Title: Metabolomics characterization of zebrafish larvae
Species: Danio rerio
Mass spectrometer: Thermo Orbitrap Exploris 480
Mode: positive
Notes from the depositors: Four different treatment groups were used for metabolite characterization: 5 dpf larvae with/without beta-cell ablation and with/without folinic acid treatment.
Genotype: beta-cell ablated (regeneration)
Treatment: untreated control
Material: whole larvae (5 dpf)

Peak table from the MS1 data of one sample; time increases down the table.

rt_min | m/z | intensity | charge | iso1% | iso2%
4.20 | 752.522 | 4.4e5 | 1 | 58 | -
4.20 | 703.215 | 2.3e5 | - | - | -
4.20 | 420.405 | 1.4e5 | 1 | 27 | -
4.20 | 784.549 | 1.3e5 | - | - | -
4.20 | 787.511 | 9.2e4 | - | - | -
4.22 | 94.841 | 7.8e4 | - | - | -
4.23 | 702.214 | 3.9e5 | - | - | -
4.23 | 879.532 | 1.9e5 | - | - | -
4.23 | 786.507 | 1.8e5 | - | - | -
4.23 | 704.212 | 1.8e5 | 1 | 46 | -
4.23 | 858.504 | 1.1e5 | 1 | 48 | -
4.23 | 407.118 | 1.1e5 | - | - | -
4.24 | 866.569 | 2.5e5 | 1 | 60 | -
4.26 | 101.071 | 2.5e5 | - | - | -
4.26 | 99.055 | 1.3e5 | - | - | -
4.26 | 878.658 | 1.1e5 | 1 | 50 | -
4.27 | 89.396 | 1.1e5 | - | - | -
4.28 | 878.458 | 1.2e5 | 1 | 51 | -
4.28 | 878.480 | 1.1e5 | 1 | 49 | -
4.29 | 93.059 | 8.5e4 | - | - | -
4.30 | 97.731 | 3.1e5 | - | - | -
4.36 | 97.620 | 5.5e5 | - | - | -
4.36 | 92.948 | 1.8e5 | - | - | -
4.36 | 97.618 | 1.2e5 | - | - | -
4.36 | 177.048 | 1.0e5 | - | - | -
4.36 | 419.316 | 9.3e4 | - | - | -
4.36 | 93.059 | 8.5e4 | - | - | -
4.36 | 345.075 | 8.0e4 | - | - | -
4.37 | 89.396 | 1.7e5 | - | - | -
4.38 | 751.544 | 1.1e5 | - | - | -
4.39 | 118.061 | 9.1e4 | - | - | -
4.41 | 258.060 | 2.8e5 | - | - | -
4.41 | 763.547 | 2.6e5 | - | - | -
4.41 | 193.059 | 1.2e5 | - | - | -
4.43 | 675.544 | 3.6e5 | 1 | 46 | -
4.43 | 296.116 | 2.4e5 | - | - | -
4.44 | 319.085 | 3.2e5 | - | - | -
4.44 | 92.948 | 1.6e5 | - | - | -
4.44 | 278.108 | 1.5e5 | - | - | -
4.44 | 328.089 | 9.3e4 | - | - | -
4.44 | 277.104 | 7.7e4 | - | - | -
4.45 | 298.105 | 5.9e5 | - | - | -
4.45 | 334.055 | 3.6e5 | - | - | -
4.46 | 97.620 | 4.6e5 | - | - | -
4.46 | 236.093 | 4.5e5 | - | - | -
4.46 | 613.173 | 3.5e5 | 1 | 34 | -
4.46 | 225.049 | 1.2e5 | - | - | -
4.47 | 236.065 | 4.0e5 | - | - | -
4.47 | 847.568 | 8.3e4 | - | - | -
4.48 | 180.088 | 3.7e5 | - | - | -
4.48 | 278.068 | 1.6e5 | - | - | -
4.48 | 370.099 | 7.9e4 | - | - | -
4.49 | 762.544 | 5.3e5 | - | - | -
4.49 | 236.062 | 5.1e5 | 1 | 6 | -
4.49 | 531.170 | 4.1e5 | 1 | 28 | -
4.49 | 750.540 | 2.7e5 | - | - | -
4.49 | 224.057 | 1.6e5 | - | - | -
4.49 | 89.507 | 1.2e5 | - | - | -
4.50 | 812.520 | 3.8e5 | 1 | 47 | -
4.50 | 332.331 | 2.3e5 | - | - | -
4.50 | 209.086 | 1.1e5 | - | - | -
4.50 | 74.025 | 1.1e5 | - | - | -
4.50 | 191.184 | 1.0e5 | - | - | -
4.50 | 262.130 | 1.0e5 | - | - | -
4.50 | 236.102 | 9.9e4 | - | - | -
4.53 | 85.076 | 2.3e5 | - | - | -
4.56 | 296.121 | 3.3e5 | - | - | -
4.56 | 236.058 | 1.3e5 | - | - | -
4.56 | 593.196 | 1.2e5 | - | - | -
4.56 | 174.149 | 1.1e5 | - | - | -
4.56 | 129.066 | 7.7e4 | - | - | -
4.61 | 101.071 | 3.1e5 | - | - | -
4.61 | 294.155 | 8.4e4 | - | - | -
4.61 | 87.625 | 7.8e4 | - | - | -
4.62 | 224.078 | 7.9e5 | 1 | 9 | -
4.62 | 713.560 | 7.1e5 | - | - | -
4.62 | 254.088 | 6.1e5 | - | - | -
4.62 | 89.396 | 4.1e5 | - | - | -
4.62 | 261.127 | 4.0e5 | - | - | -
4.62 | 762.506 | 3.2e5 | 1 | 49 | -
4.62 | 198.059 | 3.0e5 | - | - | -
4.62 | 74.096 | 2.4e5 | - | - | -
4.62 | 210.062 | 1.8e5 | - | - | -
4.62 | 728.523 | 1.8e5 | - | - | -
4.62 | 618.458 | 1.6e5 | 1 | 28 | -
4.62 | 662.484 | 1.6e5 | 1 | 44 | -
4.62 | 846.564 | 1.6e5 | - | - | -
4.62 | 501.359 | 1.6e5 | - | - | -
4.62 | 690.514 | 1.6e5 | - | - | -
4.62 | 97.731 | 1.5e5 | - | - | -
4.62 | 92.286 | 1.4e5 | - | - | -
4.62 | 508.366 | 1.4e5 | 2 | 50 | -
4.62 | 296.127 | 1.3e5 | - | - | -
4.62 | 584.858 | 1.1e5 | - | - | -
4.62 | 731.541 | 1.1e5 | - | - | -
4.62 | 82.048 | 1.1e5 | - | - | -
4.62 | 738.544 | 1.0e5 | 1 | 59 | -
4.62 | 494.350 | 9.1e4 | 2 | 54 | -
4.62 | 219.134 | 9.0e4 | - | - | -
4.62 | 252.087 | 8.3e4 | - | - | -
